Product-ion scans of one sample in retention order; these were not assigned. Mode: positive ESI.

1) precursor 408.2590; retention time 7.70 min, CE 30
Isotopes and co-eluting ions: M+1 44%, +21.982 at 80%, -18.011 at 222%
Strong (> 30 %): 52.2965	65.4601	83.7050	90.4939	100.1066	137.2976	215.7884	399.9024

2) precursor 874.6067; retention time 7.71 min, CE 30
Strong (> 30 %): 184.0726 | Medium (5–30 %): 95.4468	105.3360	168.7538	259.5125

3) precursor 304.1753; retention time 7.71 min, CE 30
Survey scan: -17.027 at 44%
Strong (> 30 %): 79.0150	94.8173	103.3788	175.1561

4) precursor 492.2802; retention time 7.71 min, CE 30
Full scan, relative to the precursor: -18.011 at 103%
Strong (> 30 %): 52.9616	70.0883	88.1120	102.1271	197.8727	224.9587	271.7077	340.2963	353.7433	462.8044

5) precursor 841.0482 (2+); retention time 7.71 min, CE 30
Strong (> 30 %): 184.0734 | Medium (5–30 %): 185.0771 | Weak (≤ 5 %): 363.3192	524.3148	608.7924	668.4656

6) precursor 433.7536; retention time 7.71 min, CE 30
Strong (> 30 %): 88.1113	246.2574	343.1961	353.8615

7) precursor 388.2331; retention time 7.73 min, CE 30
Strong (> 30 %): 52.1719	52.7471	62.8487	87.8963	88.1120	91.2735	116.6888	169.0872

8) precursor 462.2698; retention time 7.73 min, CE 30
Strong (> 30 %): 88.1118	102.1275	250.2281

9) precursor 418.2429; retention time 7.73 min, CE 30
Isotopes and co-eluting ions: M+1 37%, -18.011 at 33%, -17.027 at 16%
Strong (> 30 %): 58.8873	59.9561	88.1119	256.1190

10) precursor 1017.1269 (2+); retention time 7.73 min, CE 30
Strong (> 30 %): 166.1590	999.1403	999.6389 | Medium (5–30 %): 202.1082	216.1238	253.4281	285.1836	298.2010	366.7614	367.2599	467.3151	608.9048	768.4599	850.5524	892.5801	1000.1383	1017.1218	1051.6572	1133.7351	1340.7113	1700.0885	1832.1202	1833.1323

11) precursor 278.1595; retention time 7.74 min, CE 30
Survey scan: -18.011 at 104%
Strong (> 30 %): 115.0755	149.0234 | Medium (5–30 %): 162.8474	238.6010

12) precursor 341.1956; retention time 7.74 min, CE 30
Strong (> 30 %): 75.0711	76.0650	83.0871	140.9773

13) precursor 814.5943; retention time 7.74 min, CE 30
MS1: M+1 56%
Strong (> 30 %): 184.0732 | Medium (5–30 %): 814.5927 | Weak (≤ 5 %): 86.0963

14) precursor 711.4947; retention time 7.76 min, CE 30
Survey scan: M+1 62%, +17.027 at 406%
Strong (> 30 %): 96.9811	112.9514	220.0989	227.8630	423.7531	519.4169	599.7922	667.5570

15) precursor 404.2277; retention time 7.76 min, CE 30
Strong (> 30 %): 59.0638	88.1119	154.8493	199.2193	390.4807

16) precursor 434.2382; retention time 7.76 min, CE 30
Strong (> 30 %): 61.5924	64.7006	88.1122	122.8997	340.3420

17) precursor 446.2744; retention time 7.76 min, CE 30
Strong (> 30 %): 88.1119	178.9739	324.2398	372.3993

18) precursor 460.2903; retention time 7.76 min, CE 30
Strong (> 30 %): 59.0605	60.0277	102.1276	119.0847	159.0653	216.2361	383.3156 | Medium (5–30 %): 153.9145	287.0202	302.7943

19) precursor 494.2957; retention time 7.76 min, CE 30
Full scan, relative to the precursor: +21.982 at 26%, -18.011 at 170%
Strong (> 30 %): 59.0607	99.0437	287.2027	359.1419

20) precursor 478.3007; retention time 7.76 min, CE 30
Strong (> 30 %): 88.1118 | Medium (5–30 %): 59.0601	76.2300	84.8505	146.4208	201.4363

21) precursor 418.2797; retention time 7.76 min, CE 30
Strong (> 30 %): 50.0320	111.0798	347.8646	351.9554

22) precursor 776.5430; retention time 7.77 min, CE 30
Strong (> 30 %): 146.9816	184.0734	571.4734	593.4543	717.4473 | Medium (5–30 %): 86.0964	119.9817	444.8254

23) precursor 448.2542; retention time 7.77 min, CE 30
Strong (> 30 %): 88.1120	178.4603	193.9079	304.1891

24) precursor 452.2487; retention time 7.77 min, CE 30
Strong (> 30 %): 89.1138	133.0854	139.8446	384.8293

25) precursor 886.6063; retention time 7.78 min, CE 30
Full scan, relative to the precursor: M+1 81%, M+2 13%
Strong (> 30 %): 184.0732 | Weak (≤ 5 %): 215.9579	471.6989

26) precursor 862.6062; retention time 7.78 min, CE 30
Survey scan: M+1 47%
Strong (> 30 %): 184.0732 | Medium (5–30 %): 804.5583

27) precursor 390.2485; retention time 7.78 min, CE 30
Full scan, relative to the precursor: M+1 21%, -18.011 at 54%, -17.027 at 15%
Strong (> 30 %): 149.0233 | Medium (5–30 %): 102.9391	148.9229	155.1996	167.0336	169.0864	232.7421

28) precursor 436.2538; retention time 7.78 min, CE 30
Strong (> 30 %): 149.0231 | Medium (5–30 %): 167.0352	295.1626	342.1007	368.7628

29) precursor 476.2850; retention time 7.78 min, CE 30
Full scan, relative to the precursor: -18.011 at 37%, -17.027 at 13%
Strong (> 30 %): 59.0603	88.1122	177.1772	247.8760	473.1593

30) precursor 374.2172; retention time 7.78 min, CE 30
Strong (> 30 %): 88.1122	99.9099	111.0811	279.1201

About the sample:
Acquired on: Thermo Orbitrap ID-X Tribrid
This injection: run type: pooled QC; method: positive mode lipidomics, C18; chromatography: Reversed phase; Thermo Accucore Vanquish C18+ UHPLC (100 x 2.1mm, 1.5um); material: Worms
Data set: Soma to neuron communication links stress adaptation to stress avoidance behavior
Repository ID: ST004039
